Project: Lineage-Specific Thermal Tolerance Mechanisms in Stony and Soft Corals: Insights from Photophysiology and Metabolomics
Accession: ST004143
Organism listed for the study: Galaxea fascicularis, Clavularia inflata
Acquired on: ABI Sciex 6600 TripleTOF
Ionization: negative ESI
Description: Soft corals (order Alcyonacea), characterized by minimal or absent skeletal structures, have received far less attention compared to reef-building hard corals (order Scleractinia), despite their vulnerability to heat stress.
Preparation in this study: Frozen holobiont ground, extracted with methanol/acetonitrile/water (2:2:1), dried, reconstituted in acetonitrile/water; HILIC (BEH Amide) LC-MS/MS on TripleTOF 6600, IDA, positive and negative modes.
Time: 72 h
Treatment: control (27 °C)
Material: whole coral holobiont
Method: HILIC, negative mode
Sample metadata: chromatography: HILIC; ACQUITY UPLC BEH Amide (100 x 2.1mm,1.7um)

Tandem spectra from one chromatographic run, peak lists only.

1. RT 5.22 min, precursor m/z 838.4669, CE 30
<pre>
838.4752:100
811.4516:7
692.1887:4
61.9888:3
</pre>

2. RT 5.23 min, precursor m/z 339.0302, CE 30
<pre>
74.0063:100
276.8798:97
174.9975:58
59.0114:56
86.0253:54
59.0179:22
158.9559:18
</pre>

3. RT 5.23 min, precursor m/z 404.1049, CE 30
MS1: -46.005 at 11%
<pre>
61.9890:100
</pre>

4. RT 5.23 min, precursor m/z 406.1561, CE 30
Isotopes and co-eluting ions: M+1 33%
<pre>
275.1023:100
128.0353:93
127.0518:93
181.0594:81
406.1580:33
276.1692:27
388.1367:22
137.0719:19
61.9874:17
246.0508:17
164.0733:14
</pre>

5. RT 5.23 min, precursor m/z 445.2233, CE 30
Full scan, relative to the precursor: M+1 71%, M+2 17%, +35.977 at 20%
<pre>
267.0972:100
410.1995:74
228.1718:46
323.1609:44
297.1087:32
397.1934:24
380.1880:24
130.0886:21
114.0541:13
410.1853:12
196.0624:9
166.0900:8
129.0169:7
</pre>

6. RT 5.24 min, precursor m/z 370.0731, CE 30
<pre>
61.9877:100
</pre>

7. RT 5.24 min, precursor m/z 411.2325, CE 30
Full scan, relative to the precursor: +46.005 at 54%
<pre>
384.2151:100
145.0946:85
188.9384:54
</pre>

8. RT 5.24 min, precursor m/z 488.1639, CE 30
<pre>
134.0449:100
428.1479:13
428.1241:3
</pre>

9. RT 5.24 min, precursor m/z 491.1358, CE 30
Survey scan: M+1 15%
<pre>
61.9885:100
59.0140:4
</pre>

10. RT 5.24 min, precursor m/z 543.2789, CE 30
<pre>
525.2643:100
338.1161:15
</pre>

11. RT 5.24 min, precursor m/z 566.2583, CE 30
<pre>
534.2299:100
534.2482:60
</pre>

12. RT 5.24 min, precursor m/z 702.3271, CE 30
<pre>
702.3192:100
684.3350:78
684.2984:34
684.3101:31
</pre>

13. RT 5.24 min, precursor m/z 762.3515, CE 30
<pre>
762.3651:100
762.8159:33
</pre>

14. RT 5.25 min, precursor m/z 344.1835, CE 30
<pre>
309.1437:100
130.0871:63
247.1457:46
152.0698:43
211.1422:30
221.1677:28
185.1634:24
229.1585:18
195.0754:16
98.0225:14
265.1489:14
222.1034:13
138.0971:10
61.9888:9
</pre>

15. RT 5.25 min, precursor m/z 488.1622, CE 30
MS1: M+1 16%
<pre>
134.0464:100
428.1285:3
428.1468:3
</pre>

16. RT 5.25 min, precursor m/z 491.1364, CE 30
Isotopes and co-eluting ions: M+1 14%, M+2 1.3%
<pre>
61.9884:100
428.2824:2
</pre>

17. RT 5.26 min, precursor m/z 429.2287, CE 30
<pre>
61.9888:100
394.1907:72
130.0876:23
394.2315:15
350.1993:14
134.0456:14
135.0470:13
264.9248:13
199.0752:9
227.1015:7
131.0459:6
411.2260:4
168.0197:4
358.1696:4
128.0324:3
</pre>

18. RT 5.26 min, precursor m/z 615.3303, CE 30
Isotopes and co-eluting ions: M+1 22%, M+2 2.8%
<pre>
615.3358:100
571.3069:15
597.3279:6
553.2984:5
588.3330:3
597.3104:2
61.9882:1
397.2199:1
</pre>

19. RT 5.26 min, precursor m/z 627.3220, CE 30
<pre>
61.9866:100
295.1218:87
627.3136:64
564.2261:60
</pre>

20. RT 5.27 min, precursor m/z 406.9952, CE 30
<pre>
406.9983:100
170.9950:22
388.9900:18
59.0148:13
96.9599:7
152.9899:7
61.9862:7
309.1562:6
127.0851:4
</pre>

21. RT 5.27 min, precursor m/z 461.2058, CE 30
<pre>
138.0577:100
443.1968:36
201.1367:24
</pre>

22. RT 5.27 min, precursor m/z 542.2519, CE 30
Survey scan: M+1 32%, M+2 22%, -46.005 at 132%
<pre>
542.2551:100
271.1427:24
112.9552:13
346.0885:11
</pre>

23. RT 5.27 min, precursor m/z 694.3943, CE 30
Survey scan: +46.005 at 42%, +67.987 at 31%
<pre>
694.3896:100
265.1475:29
650.3578:26
623.3425:17
</pre>

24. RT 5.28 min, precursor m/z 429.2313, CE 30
<pre>
61.9885:100
394.1938:44
346.9509:7
130.0861:7
411.2209:6
350.2074:6
128.0350:5
135.0524:5
411.2110:4
264.9292:4
209.0910:4
134.0461:4
131.0454:3
351.1719:3
314.1831:3
199.0704:3
314.2067:2
242.0593:2
</pre>

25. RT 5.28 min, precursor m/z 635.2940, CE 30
<pre>
635.2886:100
617.3005:21
510.2771:10
392.1755:8
59.0160:4
</pre>

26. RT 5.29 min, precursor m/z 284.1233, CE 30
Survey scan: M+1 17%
<pre>
116.0723:100
</pre>

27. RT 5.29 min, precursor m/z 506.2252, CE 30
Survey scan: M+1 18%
<pre>
506.2211:100
354.2159:53
470.3242:22
359.1453:16
462.2059:13
418.1978:13
299.1387:11
491.2138:9
398.2109:4
244.0771:3
</pre>

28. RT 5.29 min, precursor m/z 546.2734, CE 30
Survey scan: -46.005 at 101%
<pre>
323.1522:100
</pre>

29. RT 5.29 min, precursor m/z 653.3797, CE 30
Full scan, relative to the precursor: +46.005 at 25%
<pre>
653.3829:100
635.3391:8
59.0136:3
</pre>

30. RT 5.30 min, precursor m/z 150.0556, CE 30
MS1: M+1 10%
<pre>
93.0360:100
</pre>

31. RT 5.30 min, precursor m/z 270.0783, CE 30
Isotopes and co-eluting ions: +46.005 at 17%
<pre>
150.0561:100
43.0017:54
61.9861:16
</pre>

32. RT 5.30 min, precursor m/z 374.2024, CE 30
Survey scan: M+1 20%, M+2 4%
<pre>
270.1818:100
258.1890:98
227.1391:71
344.1974:50
233.0507:41
312.2104:36
113.0469:22
61.9880:21
344.1789:13
320.0791:12
252.1379:11
174.1241:9
104.0356:7
</pre>

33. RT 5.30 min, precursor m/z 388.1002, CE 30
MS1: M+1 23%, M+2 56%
<pre>
229.0194:100
228.0446:75
</pre>

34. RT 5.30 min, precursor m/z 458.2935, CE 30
<pre>
458.2879:100
396.8633:50
428.2814:13
211.0252:9
</pre>

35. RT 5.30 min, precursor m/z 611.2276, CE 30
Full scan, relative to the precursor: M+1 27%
<pre>
244.0825:100
567.2885:8
150.0559:5
200.0992:3
523.2551:3
245.0831:3
584.3845:2
</pre>

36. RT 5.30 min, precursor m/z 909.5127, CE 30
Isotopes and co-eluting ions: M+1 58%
<pre>
909.5146:100
882.4929:5
882.5283:5
</pre>

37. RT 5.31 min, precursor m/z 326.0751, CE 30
<pre>
150.0582:100
264.0256:53
167.0586:47
205.0152:23
</pre>

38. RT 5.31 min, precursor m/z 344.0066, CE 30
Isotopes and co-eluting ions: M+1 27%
<pre>
100.9339:100
116.9281:65
230.9639:43
98.0242:42
262.9414:37
165.0363:37
183.0547:31
248.9616:27
236.9844:26
231.9690:26
230.9506:26
180.0643:23
307.9705:20
248.9726:18
73.0006:15
267.0062:9
59.0136:9
</pre>

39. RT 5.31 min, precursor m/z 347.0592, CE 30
<pre>
248.9859:100
236.0563:97
167.0607:27
</pre>

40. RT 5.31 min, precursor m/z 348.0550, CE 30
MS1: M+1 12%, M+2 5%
<pre>
167.0466:100
237.0372:89
175.0250:87
272.0122:64
208.0625:56
190.0480:53
193.0554:48
251.0295:37
193.0304:32
268.0287:25
252.0722:25
208.0483:22
193.0431:21
150.0531:19
138.9818:18
120.9780:17
138.9925:9
</pre>

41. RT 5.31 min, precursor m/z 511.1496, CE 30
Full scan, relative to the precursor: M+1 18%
<pre>
244.0800:100
511.1528:48
248.0535:16
226.0697:12
150.0533:7
265.1498:6
150.0612:3
266.0642:3
265.1402:2
</pre>

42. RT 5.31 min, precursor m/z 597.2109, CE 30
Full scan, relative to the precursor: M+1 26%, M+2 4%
<pre>
244.0807:100
226.0773:3
150.0548:2
</pre>

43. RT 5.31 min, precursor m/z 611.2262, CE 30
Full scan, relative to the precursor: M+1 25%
<pre>
244.0797:100
150.0561:3
</pre>

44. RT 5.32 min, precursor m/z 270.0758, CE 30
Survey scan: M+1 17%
<pre>
141.1025:100
61.9894:40
42.9985:11
</pre>

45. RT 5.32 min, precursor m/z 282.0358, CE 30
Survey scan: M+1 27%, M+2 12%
<pre>
136.9889:100
154.0154:53
</pre>

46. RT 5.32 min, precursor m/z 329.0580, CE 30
<pre>
150.0529:100
167.0671:27
61.9839:12
</pre>

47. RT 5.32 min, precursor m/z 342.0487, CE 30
<pre>
150.0552:100
</pre>

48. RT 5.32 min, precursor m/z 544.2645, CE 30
<pre>
514.2567:100
500.2699:7
244.0771:5
</pre>

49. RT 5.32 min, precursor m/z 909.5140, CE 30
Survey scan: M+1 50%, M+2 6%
<pre>
909.5139:100
665.3368:4
882.4831:4
838.4638:3
265.1443:1
</pre>

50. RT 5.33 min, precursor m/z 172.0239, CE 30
<pre>
101.0242:100
55.0221:37
57.0348:23
41.9977:19
</pre>

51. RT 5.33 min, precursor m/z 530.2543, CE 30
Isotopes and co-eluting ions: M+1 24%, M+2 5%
<pre>
530.2535:100
500.2446:36
272.1374:8
512.2363:4
486.2454:4
235.0517:2
512.2871:1
</pre>
